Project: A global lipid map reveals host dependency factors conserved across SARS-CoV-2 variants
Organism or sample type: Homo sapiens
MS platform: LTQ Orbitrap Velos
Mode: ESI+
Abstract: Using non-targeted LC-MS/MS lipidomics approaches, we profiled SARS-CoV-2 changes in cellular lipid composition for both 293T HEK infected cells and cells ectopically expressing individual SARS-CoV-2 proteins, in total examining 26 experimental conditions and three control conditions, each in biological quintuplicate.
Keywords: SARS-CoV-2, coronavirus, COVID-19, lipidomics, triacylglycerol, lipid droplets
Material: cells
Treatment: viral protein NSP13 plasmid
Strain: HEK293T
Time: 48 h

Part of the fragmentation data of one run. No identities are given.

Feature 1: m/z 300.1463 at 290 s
              MZ    Rel. Int. [%]
=================================
        283.8722                9
        283.2652              100
        282.2393               71
        268.3072               79
        238.1663               84
        226.2334               17
        214.0968               10
        198.9202               26
        197.1479                6
        170.9920               14
        170.1134               12
        157.1731                7
         97.1093                6
         81.1003                9

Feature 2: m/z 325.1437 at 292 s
              MZ    Rel. Int. [%]
=================================
        325.1433               71
        264.2335               24
        251.0730                3
        233.0627                3
        223.0771                5
        142.9393              100
        130.1258                2

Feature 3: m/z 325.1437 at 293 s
              MZ    Rel. Int. [%]
=================================
        308.3106               22
        307.2797               17
        293.2419               19
        279.0118               77
        269.2201                6
        265.1819                6
        264.1828              100
        251.2778                8
        237.2494                3
        233.2433                9
        225.2157                4
        204.2311                4
        179.0597                3
        142.8812               50

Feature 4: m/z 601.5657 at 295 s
              MZ    Rel. Int. [%]
=================================
        584.5180               10
        583.5666               21
        574.0783                8
        557.3157                7
        543.2263               18
        540.9503               10
        534.1241                9
        519.2377               36
        516.0328               12
        485.1613                7
        406.7363               10
        301.1993              100
        299.0209               10
        283.2299                8

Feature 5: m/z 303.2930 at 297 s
              MZ    Rel. Int. [%]
=================================
        242.2407              100
        241.2495              100
        240.2471               26

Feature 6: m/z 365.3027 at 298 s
              MZ    Rel. Int. [%]
=================================
        348.7936               27
        347.3886              100
        337.2354               18
        307.0187               16
        305.2226               16
        304.2977               10
        262.2022               13
        259.2082               11
        243.3055               11
        235.2214               11
        165.0233               10
        155.0935               13
        103.0686               11
         99.0403               15

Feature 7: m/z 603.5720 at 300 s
              MZ    Rel. Int. [%]
=================================
        585.7975               44
        584.6812               37
        545.2523               55
        543.2627               31
        521.2249               70
        518.9836               49
        511.0886               27
        465.6665               28
        321.2702               48
        303.3164               48
        302.3515              100
        301.3399               42
        265.2605               29
        247.3060               43

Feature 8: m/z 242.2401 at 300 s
              MZ    Rel. Int. [%]
=================================
        225.1793               52
        224.1812              100
        213.1514               30
        212.1705                8
        207.1667                8
        206.2521               23
        196.2482               25
        189.2194                7
        184.1722               35
        135.1080                8

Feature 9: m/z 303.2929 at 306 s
              MZ    Rel. Int. [%]
=================================
        303.2942               15
        242.2399              100
        241.2375               25
        240.2330               12
        231.7961                2
        172.1891                2
        124.9889                2
        112.0374                2

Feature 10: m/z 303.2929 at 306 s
              MZ    Rel. Int. [%]
=================================
        242.3140               67
        241.3394              100
        240.3145               22

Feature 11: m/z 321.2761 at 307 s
              MZ    Rel. Int. [%]
=================================
        321.2757                5
        304.3533               25
        303.3036              100
        293.2409                4
        279.1545               14
        276.2661                7
        275.3189               10
        261.2824               31
        257.2635               11
        237.2331                4
        211.0024                8
        210.1568                4
        195.1991               13
        127.1397               13

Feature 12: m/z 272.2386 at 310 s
              MZ    Rel. Int. [%]
=================================
        255.1580               32
        254.1950              100
        245.2977               32
        240.2187               32
        211.8064               40
        199.1949                8
        152.1351                7
        141.1596                2
        125.1406                7
        114.0679               11

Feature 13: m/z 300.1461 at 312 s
              MZ    Rel. Int. [%]
=================================
        300.1462              100
        293.9971                1
        282.2458                2
        241.0513                1
        114.1318                1
        108.9345                1
         90.0560                3

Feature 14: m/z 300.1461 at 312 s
              MZ    Rel. Int. [%]
=================================
        283.3424               13
        282.2919              100
        256.1817                5
        239.2296                3
        215.0546                3
        200.1554                2
        199.0652               10
        190.2249                4
        168.1245                2
        140.0874                4
        123.0868                3
         75.0486                2

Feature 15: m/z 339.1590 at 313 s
              MZ    Rel. Int. [%]
=================================
        339.1593               66
        142.9393              100

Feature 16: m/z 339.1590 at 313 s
              MZ    Rel. Int. [%]
=================================
        321.3004               43
        320.2420               10
        295.0997                9
        293.3318               15
        283.1959               29
        275.3056               11
        265.3202               45
        247.3022               16
        237.2368                6
        209.1704                7
        142.9319              100
        121.0857                9
         95.0915               19
         81.0612                9

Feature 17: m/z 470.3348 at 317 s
              MZ    Rel. Int. [%]
=================================
        453.8937                3
        453.2631              100
        398.2534                2
        341.2292               35
        323.2409                3
        279.2408                4
        245.2135               12
        235.0473               11
        201.1771               14
        147.0806                3
        103.0425               11

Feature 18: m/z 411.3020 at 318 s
              MZ    Rel. Int. [%]
=================================
        394.1634               26
        393.3539               22
        369.1942               12
        353.2182               44
        351.3334               24
        343.4269                9
        329.1154                8
        308.3262               82
        307.3428               11
        305.1851                8
        297.2207                7
        279.1712                7
        200.8307                6
        117.1221              100

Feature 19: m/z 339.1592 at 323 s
              MZ    Rel. Int. [%]
=================================
        339.1593               84
        142.9394              100
         97.1015                2

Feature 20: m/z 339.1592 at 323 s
              MZ    Rel. Int. [%]
=================================
        321.2476               58
        319.9820                7
        307.2988               15
        283.1021               10
        278.9107                9
        267.3159                7
        247.1918               21
        151.0700               11
        149.1964                7
        142.9314              100
        137.1262                9
        109.0857                9
         97.1044               10
         84.0515               15

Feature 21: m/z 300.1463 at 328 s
              MZ    Rel. Int. [%]
=================================
        300.1463              100
        268.2663                1
        175.8075                1
        112.9408                1
        110.8681                1
        106.9214                1

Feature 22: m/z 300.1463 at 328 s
              MZ    Rel. Int. [%]
=================================
        283.3018              100
        282.3414               80
        281.1444                5
        256.3025                5
        254.3010               11
        244.1168                4
        238.2142                8
        226.2294                7
        199.0909                9
        168.9191                9
        158.8645                7
        142.0832                4
        125.0250                9
        115.1016                7

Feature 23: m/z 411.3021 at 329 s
              MZ    Rel. Int. [%]
=================================
        402.9280                9
        394.3101                7
        369.0999               10
        367.2598                8
        353.3288               23
        351.2306               16
        345.0414                6
        337.2515                6
        328.8819                6
        323.2090                5
        271.2469                3
        236.2179                4
        165.0539                5
        117.1164              100

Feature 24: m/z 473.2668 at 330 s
              MZ    Rel. Int. [%]
=================================
        456.4158              100
        455.5150               34
        429.0726               11
        413.4798                9
        391.0244               10
        385.4732                9
        370.2909                9
        355.3987               15
        339.3333               29
        324.3676               16
        277.1328               14
        267.2043                9
        240.9726               91
        216.7791               10

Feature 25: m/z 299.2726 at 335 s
              MZ    Rel. Int. [%]
=================================
        282.3354                9
        281.2846               24
        280.3512                5
        271.3008                8
        257.2016                4
        256.2423                4
        254.2376                7
        243.2611                9
        239.1016                9
        238.2237              100
        226.2489                3
        211.0978                4
        198.8920                8
        100.1332                9

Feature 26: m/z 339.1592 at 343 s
              MZ    Rel. Int. [%]
=================================
        321.2999               34
        320.3574                6
        303.1816               14
        281.2812                7
        267.2997                4
        251.2889                6
        247.2633               13
        241.2526                4
        237.0959                4
        151.1329               13
        149.1591                7
        142.9509              100
        135.0948                4
        129.0428                5

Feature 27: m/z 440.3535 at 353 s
              MZ    Rel. Int. [%]
=================================
        431.6831               15
        430.7900                8
        423.3799              100
        422.1819               32
        394.2112                7
        381.3506                5
        380.0845               15
        378.3640                4
        372.2461                9
        355.1939                5
        339.3780                4
        215.0638                8
        146.1179               22
        102.1147                6

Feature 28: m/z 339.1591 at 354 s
              MZ    Rel. Int. [%]
=================================
        321.2868               44
        304.2385                5
        279.1041                5
        278.3431                3
        223.2120                2
        199.2076                3
        196.2468                2
        149.1082                4
        142.8887              100
        125.0858                3
        123.1184                3
         83.0906                4
         81.0478                2

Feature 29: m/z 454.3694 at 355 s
              MZ    Rel. Int. [%]
=================================
        437.3014              100
        436.3295               44
        418.3590                6
        396.3471               13
        395.0192               11
        394.3713                9
        372.2427                8
        369.3470               15
        353.3957                6
        328.6677               17
        299.2603                6
        280.2121                7
        240.9518               19
        232.9076                5

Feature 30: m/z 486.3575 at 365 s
              MZ    Rel. Int. [%]
=================================
        469.4491               91
        468.4000               15
        441.3516                2
        428.3268               10
        427.3570                5
        426.2466                3
        404.3769                2
        399.3051              100
        359.3643                4
        348.3593                9
        347.1562                5
        133.1397                2

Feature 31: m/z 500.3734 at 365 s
              MZ    Rel. Int. [%]
=================================
        464.0067                3
        417.0090                3
        395.1819                3
        394.3209                3
        387.3235                3
        384.9111                3
        359.2604               21
        343.8594                3
        328.2615                5
        239.8876                3
        201.1633                3
        131.0860                4
        102.1281              100
         95.0855                4

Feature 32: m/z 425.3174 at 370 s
              MZ    Rel. Int. [%]
=================================
        408.4144                7
        407.4734               20
        406.4770                4
        394.4615                3
        389.3173                3
        367.2986               21
        365.2733               11
        357.2809                3
        351.4122                6
        343.2420                5
        321.1046                5
        285.2787                3
        228.7729                3
        117.1113              100

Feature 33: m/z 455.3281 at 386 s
              MZ    Rel. Int. [%]
=================================
        446.8894                2
        437.1751               12
        397.1568              100
        395.7612                9
        371.3126                2
        341.3654                7
        315.2671                6
        240.2898                2
        225.1492                2
        117.0959               30

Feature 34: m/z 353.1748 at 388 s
              MZ    Rel. Int. [%]
=================================
        336.3097               43
        335.2425               21
        324.2516                4
        320.2119                3
        318.2968                4
        317.1956                6
        293.3300                5
        292.3548                3
        291.1849                5
        281.3205               12
        279.2702                4
        171.2220                3
        142.8576              100
        109.1282                3

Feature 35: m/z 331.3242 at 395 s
              MZ    Rel. Int. [%]
=================================
        270.2713              100
        269.2684               31
        268.2639               14

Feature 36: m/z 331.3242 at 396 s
              MZ    Rel. Int. [%]
=================================
        270.2883               20
        269.2930              100
        268.3698               17

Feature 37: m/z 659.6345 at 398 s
              MZ    Rel. Int. [%]
=================================
        642.5367              100
        641.9017               64
        625.3533               30
        601.2643               29
        599.3781               41
        577.2106               42
        543.2098               30
        539.4039               57
        516.3748               32
        479.6793               37
        475.3945               47
        459.3935               34
        331.3525               36
        329.4043               42

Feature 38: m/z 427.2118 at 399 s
              MZ    Rel. Int. [%]
=================================
        410.2979               22
        409.4683                9
        371.3318                8
        367.3850               51
        366.3319               49
        345.1290               24
        342.9095               13
        315.1768               29
        287.2205               11
        277.3134                9
        269.2024              100
        243.3082                9
        129.0681               16
        111.0461               11

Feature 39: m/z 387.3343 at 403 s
              MZ    Rel. Int. [%]
=================================
        369.7529               18
        369.1228               48
        367.7938                9
        330.3203                8
        329.3382              100
        328.2846               29
        327.3096               20
        316.3438                6
        303.2276               11
        246.9177                6
        245.7600                7
        233.1510                5
        181.0934                5
        134.9778                5

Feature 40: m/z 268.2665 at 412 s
              MZ    Rel. Int. [%]
=================================
        251.2987               31
        250.2464              100
        249.2063               36
        226.2024                7
        225.0069               18
        221.2505                6
        212.0530               42
        210.9196               19
        208.0733               30
        198.2355               24
        194.2495               25
        152.0400                6
        142.1606               49
         84.8972                7

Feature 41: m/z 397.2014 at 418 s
              MZ    Rel. Int. [%]
=================================
        388.9054               12
        380.3575               11
        379.3299                9
        361.3435                3
        351.4277                2
        337.3771                3
        336.4102                2
        310.3320                2
        291.3291                4
        271.1715              100
        270.3282                4
        177.1966                5
        165.2050                4

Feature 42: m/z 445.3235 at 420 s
              MZ    Rel. Int. [%]
=================================
        436.8563               29
        429.8904                7
        429.2034              100
        427.4686               37
        426.5170                8
        414.0221                5
        387.3661               15
        386.3393                5
        385.2455               24
        363.0928                6
        341.1057               17
        283.3368                6
        272.2177                5
        222.1681                5

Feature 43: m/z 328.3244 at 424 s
              MZ    Rel. Int. [%]
=================================
        311.3805               20
        310.3053               42
        305.1004                7
        296.2628                7
        286.2545               35
        283.2381                5
        268.2823               12
        253.1336               12
        178.2216                9
        133.1178                5
        118.0577                8
        117.0362              100
         88.0304                6
         75.1080               32

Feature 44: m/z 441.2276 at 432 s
              MZ    Rel. Int. [%]
=================================
        432.9496                5
        432.2236               36
        424.3019                5
        423.3878               24
        422.4264                4
        381.4376                2
        335.3461                5
        315.1945              100
        299.3121                3
        291.3007                2
        209.2010                3
        165.1611                3
        133.0625                5

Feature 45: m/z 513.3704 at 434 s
              MZ    Rel. Int. [%]
=================================
        502.0814                4
        496.4585               23
        495.5004               37
        455.3261               85
        454.2875               11
        453.1812                4
        431.3182               18
        397.2272                3
        375.8536                3
        375.2037              100
        373.3028                5
        327.2611                5
        271.3318               15
        221.1603                3

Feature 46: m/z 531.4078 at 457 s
              MZ    Rel. Int. [%]
=================================
        531.4074                2
        513.3952                2
        472.2843                2
        186.0788               24
        185.0780               36
        184.0743              100
        104.1074                5

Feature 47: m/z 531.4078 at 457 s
              MZ    Rel. Int. [%]
=================================
        513.4525               36
        512.4522               75
        472.3193                2
        186.0630               11
        185.0475               32
        184.0704              100
        124.9329                2

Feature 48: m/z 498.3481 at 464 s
              MZ    Rel. Int. [%]
=================================
        480.4288              100
        479.4359               84
        478.4838                6
        186.0513                8
        185.0815               17
        184.0992               44
        105.0924                5
        104.1137               12

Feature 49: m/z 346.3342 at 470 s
              MZ    Rel. Int. [%]
=================================
        328.3299               34
        254.3195              100
        173.1838               15
        163.1631               12
        156.1618               33
        149.0256               26
        136.1330               11
        135.1174               56
        121.1630               45
        109.1420               13
        107.1381               11
        100.1292               17
         97.0851               23
         95.0632               15

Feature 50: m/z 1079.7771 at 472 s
              MZ    Rel. Int. [%]
=================================
        551.3842               46
        492.3104              100
        491.3043                2
        184.0744                2
        146.9826                3
        104.1075               65

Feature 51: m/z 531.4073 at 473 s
              MZ    Rel. Int. [%]
=================================
        531.4083                4
        512.3943               12
        347.3386                2
        186.0786                4
        185.0778               24
        184.0742              100
        105.1107               11
        104.1074               42

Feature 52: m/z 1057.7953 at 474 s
              MZ    Rel. Int. [%]
=================================
        632.5606               21
        631.5798                2
        543.4672                6
        529.7256              100
        528.6613                6
        511.4965               16

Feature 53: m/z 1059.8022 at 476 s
              MZ    Rel. Int. [%]
=================================
        531.4079               42
        530.4053               64
        529.4019               44
        513.3947                6
        512.3925               10
        511.3910                6
        492.3064                5
        258.1130                2
        186.0786                4
        185.0780               19
        184.0742              100
        105.1108                8
        104.1074               76

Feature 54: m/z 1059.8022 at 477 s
              MZ    Rel. Int. [%]
=================================
        634.5013               11
        633.4972               26
        632.5169               15
        551.3763                3
        545.4025                2
        544.4160                6
        543.3930                5
        531.3802               38
        530.3997              100
        529.3759               86
        513.3719                6
        512.3944               16
        511.4131               17

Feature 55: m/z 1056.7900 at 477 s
              MZ    Rel. Int. [%]
=================================
        529.4020               71
        528.3956               68
        511.3921                9
        510.3849               11
        258.1111                4
        184.0743              100
        104.1075               74

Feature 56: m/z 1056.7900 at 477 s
              MZ    Rel. Int. [%]
=================================
        632.4951               23
        631.4113               22
        543.4025                6
        542.4292                8
        529.3916               92
        528.4063              100
        527.4247                3
        511.4613               15
        510.3602               17

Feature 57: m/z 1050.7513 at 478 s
              MZ    Rel. Int. [%]
=================================
        529.4022               57
        522.3584               56
        511.3921                9
        504.3474                8
        346.3335                2
        258.1112                3
        184.0743              100
        104.1075               67

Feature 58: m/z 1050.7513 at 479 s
              MZ    Rel. Int. [%]
=================================
        991.8608                2
        632.5757               23
        625.4014               23
        543.4776                5
        536.4421                8
        529.3845              100
        523.4689                4
        522.3737               94
        511.4291               16
        504.3372               15

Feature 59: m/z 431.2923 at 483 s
              MZ    Rel. Int. [%]
=================================
        414.0797               15
        413.3515              100
        401.3651               11
        373.2676               21
        371.2446               41
        343.0607               43
        320.9136               45
        284.3426               12
        249.2947               16
        200.1688               25
        193.1196               14
        183.1148               15
        123.0770               11
        121.1069               12

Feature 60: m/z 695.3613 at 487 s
              MZ    Rel. Int. [%]
=================================
        678.6150               11
        677.4728               19
        676.6287               13
        659.2413                9
        635.3852               19
        634.3572               10
        633.5217               10
        613.4873               30
        574.8694               12
        551.7426               15
        491.3635               10
        438.3284               10
        309.2477               11
        184.1346              100

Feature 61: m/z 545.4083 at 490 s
              MZ    Rel. Int. [%]
=================================
        525.7040                6
        523.5857                6
        491.3756                6
        486.2681               31
        395.8666                5
        371.8176                8
        346.3345              100
        315.3386                6
        293.6936                6
        262.7275                6
        184.0753                6
        156.0494                6
        151.8400                6
        104.1079               16

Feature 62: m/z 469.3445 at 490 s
              MZ    Rel. Int. [%]
=================================
        469.3427              100
        454.9618                4
        413.0572               21
        408.3844               25
        363.3664                5
        346.3328               11
        315.3408               46
        272.2979               38
        261.8219                5
        254.2858               10
        239.0471               11
        172.2118                4
        156.0167                7
        155.0112               80

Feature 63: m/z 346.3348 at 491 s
              MZ    Rel. Int. [%]
=================================
        328.1965               82
        298.3280               71
        286.3506               14
        272.3210              100
        254.3099               66
        149.1124               35
        136.1445               14
        111.1247               25
        109.1321               20
        107.1312               16
         93.1194               17
         82.0937               13
         81.0133               46
         79.0847               14

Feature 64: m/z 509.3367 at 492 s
              MZ    Rel. Int. [%]
=================================
        491.3681               14
        490.7225                2
        466.3039              100
        465.4680                5
        448.9344                3
        448.3026               92
        447.2762                4

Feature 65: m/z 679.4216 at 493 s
              MZ    Rel. Int. [%]
=================================
        662.4883               85
        661.4210              100
        618.3552                5
        536.4141                5
        401.3114               44
        379.1985                7
        323.3125                6
        301.2629                9
        291.2697                7

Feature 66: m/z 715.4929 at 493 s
              MZ    Rel. Int. [%]
=================================
        698.7333               63
        697.7107              100
        640.4434               35
        634.3857               49
        611.7914               38
        598.5372               34
        577.6245               39
        561.6433               39
        551.3857               43
        531.3922               43
        527.2278               35
        287.1287               30
        286.2554               31
        283.3382               38

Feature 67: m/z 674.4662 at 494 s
              MZ    Rel. Int. [%]
=================================
        657.4822               34
        656.7246               33
        639.3680               22
        616.4274               11
        615.4271                8
        601.3712               55
        600.7358               38
        599.7018               21
        589.2971               13
        583.4052               15
        545.2659              100
        543.6632                9
        531.3622               14
        527.4703               10

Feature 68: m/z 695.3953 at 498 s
              MZ    Rel. Int. [%]
=================================
        678.6171              100
        677.3074               31
        665.4338               47
        639.2058               31
        619.6833               29
        613.4673               48
        607.6089               27
        596.0270               40
        552.7041               27
        506.4767               26
        433.4625               39
        409.4849               36
        341.3739               26
        291.1236               26

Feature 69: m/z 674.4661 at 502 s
              MZ    Rel. Int. [%]
=================================
        657.5787               44
        656.7732              100
        639.5505               46
        616.3066               31
        615.4576               57
        614.2411               36
        601.4354               70
        600.5499               53
        592.1991               24
        589.3419               34
        583.4696               18
        545.3264               67
        531.4456               43
        527.2996               22

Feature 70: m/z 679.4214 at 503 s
              MZ    Rel. Int. [%]
=================================
        662.5021              100
        661.2922               54
        621.4715                6
        620.7466                5
        618.4278                6
        596.9353                2
        535.3545                2
        401.2173               15
        371.2725                2
        353.2772                3
        335.2349                3
        309.2823                3
        235.1790                3
        184.0773                5

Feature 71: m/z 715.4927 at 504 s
              MZ    Rel. Int. [%]
=================================
        698.6346               80
        696.6443               30
        672.0226               33
        657.5059              100
        656.4053               48
        655.5636               38
        654.7699               50
        633.3183               73
        617.1949               31
        531.4884               52
        459.3538               59
        423.3147               33
        385.2629               30
        284.3303               33

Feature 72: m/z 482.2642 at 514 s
              MZ    Rel. Int. [%]
=================================
        482.2635              100
        439.2245                4
        421.2110               76
        184.0745                3
        167.9806               30
        104.1075               29

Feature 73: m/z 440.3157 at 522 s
              MZ    Rel. Int. [%]
=================================
        422.2859              100
        421.3611               15
        397.2823               24
        379.2433                3

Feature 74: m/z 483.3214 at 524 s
              MZ    Rel. Int. [%]
=================================
        466.4633               79
        465.5065               31
        425.3347               19
        423.4272               33
        422.3794               23
        409.4166               14
        398.9300               12
        351.3911               10
        343.1776               16
        301.2891               10
        268.3266              100
        227.0936               35
        184.1165               18
        171.1667               22

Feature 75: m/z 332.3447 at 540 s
              MZ    Rel. Int. [%]
=================================
        315.1908               10
        314.3844               21
        313.3305              100
        287.3096                7
        271.0060                3
        265.1913                2
        264.0223                3
        254.2821                3
        176.8313                2
        107.1282                3
         91.0553                2
         88.1010                3

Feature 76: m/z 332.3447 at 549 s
              MZ    Rel. Int. [%]
=================================
        315.3191                3
        313.3775              100
        284.3517                3
        264.2692                3
        258.7835                4
        247.1703                3
        246.2413                4
        234.2220                4
        200.1395                5
        140.9526               11
        119.0358                9
        106.1117                6
        105.1039                5
         89.1114                3

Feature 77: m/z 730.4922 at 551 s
              MZ    Rel. Int. [%]
=================================
        713.6231              100
        712.7079               14
        695.6075                7
        657.2748                6
        656.2495                6
        639.4907                8
        601.3351               63
        600.6031               30
        583.3695               29
        545.1911               34
        527.4382                9
        503.3867                5
        489.2872                6
        379.2159                6

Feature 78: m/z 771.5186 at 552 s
              MZ    Rel. Int. [%]
=================================
        754.6524                7
        753.6605               11
        741.6500                8
        712.7360               12
        689.3771               12
        686.6511               12
        655.3903                5
        642.4872               14
        586.3836               10
        585.4104               10
        571.2177                6
        530.2598              100
        529.2175               55
        420.3666                6

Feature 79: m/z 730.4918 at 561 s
              MZ    Rel. Int. [%]
=================================
        730.5015               37
        713.7009               58
        712.8684               36
        711.7296               23
        672.3691               10
        670.6772               15
        643.9538                8
        601.3104              100
        600.3094               33
        583.3122               53
        560.6436                8
        545.5295               57
        527.2996               13
        489.2037               13

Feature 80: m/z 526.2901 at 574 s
              MZ    Rel. Int. [%]
=================================
        526.2911               90
        483.2484                5
        465.2378              100
        185.9911                2
        167.9808               22

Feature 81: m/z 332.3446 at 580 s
              MZ    Rel. Int. [%]
=================================
        314.3814              100
        297.3375               14
        290.1904                5
        278.1782               21
        275.0161               12
        269.2875               44
        259.2587               20
        256.1942               11
        246.8044               12
        183.2017                6
        172.0348                5
        108.1026                7
        107.1395               42
         74.0841               12

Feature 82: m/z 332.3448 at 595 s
              MZ    Rel. Int. [%]
=================================
        315.1867               49
        303.8750               50
        288.7427               72
        284.2992               40
        276.1558               67
        272.1768               42
        271.1707               40
        269.9464               30
        268.2526               34
        251.1895              100
        247.0980               53
        212.2587               27
        166.1201               35
         89.0882               42

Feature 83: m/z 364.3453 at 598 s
              MZ    Rel. Int. [%]
=================================
        346.3428               59
        345.3702               19
        344.3990                2
        290.2842               71
        289.3116                5
        272.2748              100
        271.3167               25
        254.2825               26
        253.3112                8
        121.1303                2

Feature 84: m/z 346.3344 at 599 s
              MZ    Rel. Int. [%]
=================================
        327.3937               12
        271.3312              100
        252.2980               18
        149.1612               18
        137.1659               10
        135.1383               32
        129.1302                9
        123.1094               13
        122.1505               13
        112.1407               15
        109.1341                8
         95.0787               16
         85.0772               11
         82.0924               11

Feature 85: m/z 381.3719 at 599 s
              MZ    Rel. Int. [%]
=================================
        341.1777              100
        324.0850               92
        290.8820              100
        274.7199               93
        253.2986               97
        249.1437               89
        184.8543               89
        174.7994               86
        137.1160               96
        107.0947               83

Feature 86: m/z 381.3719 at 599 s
              MZ    Rel. Int. [%]
=================================
        364.4274              100
        363.4282               64
        346.3600               26
        337.8381                4
        335.4006                3
        323.0998                3
        321.1490               12
        281.3524                3
        247.2775                3
        193.1786                2
        184.1669                3
        159.0493                2
        117.1008                2

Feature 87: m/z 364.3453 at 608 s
              MZ    Rel. Int. [%]
=================================
        328.2044                9
        307.0547                8
        305.3014                9
        289.3624              100
        273.1597                7
        266.3296                9
        248.2274               28
        218.2599                9
        196.1837               12
        138.0927                9
        123.0831               10
        121.1460               14
         99.0794                9
         97.1201                8

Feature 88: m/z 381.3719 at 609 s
              MZ    Rel. Int. [%]
=================================
        359.9109               95
        322.2662              100
        217.0346               96
        203.0438               83
        197.2522               75

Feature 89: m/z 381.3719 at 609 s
              MZ    Rel. Int. [%]
=================================
        364.4421               36
        363.4030              100
        346.3976               15
        345.3573                5
        339.2727                9
        337.2608               23
        335.2901               13
        323.1212               18
        321.1868                4
        289.1801               11
        215.0891                8
        179.1800                7
        111.0357               12
        106.1212                5

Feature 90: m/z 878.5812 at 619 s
              MZ    Rel. Int. [%]
=================================
        843.6895               25
        787.6168               14
        749.3688              100
        748.2863               47
        731.4286               76
        693.3379               88
        692.5756               29
        675.2932               11
        637.4572               21
        636.7842               11
        583.3835               11
        577.6578                9
        527.3395               20
        471.3306                9

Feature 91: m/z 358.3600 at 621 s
              MZ    Rel. Int. [%]
=================================
        339.3965              100
        316.3875                3
        106.0739               12
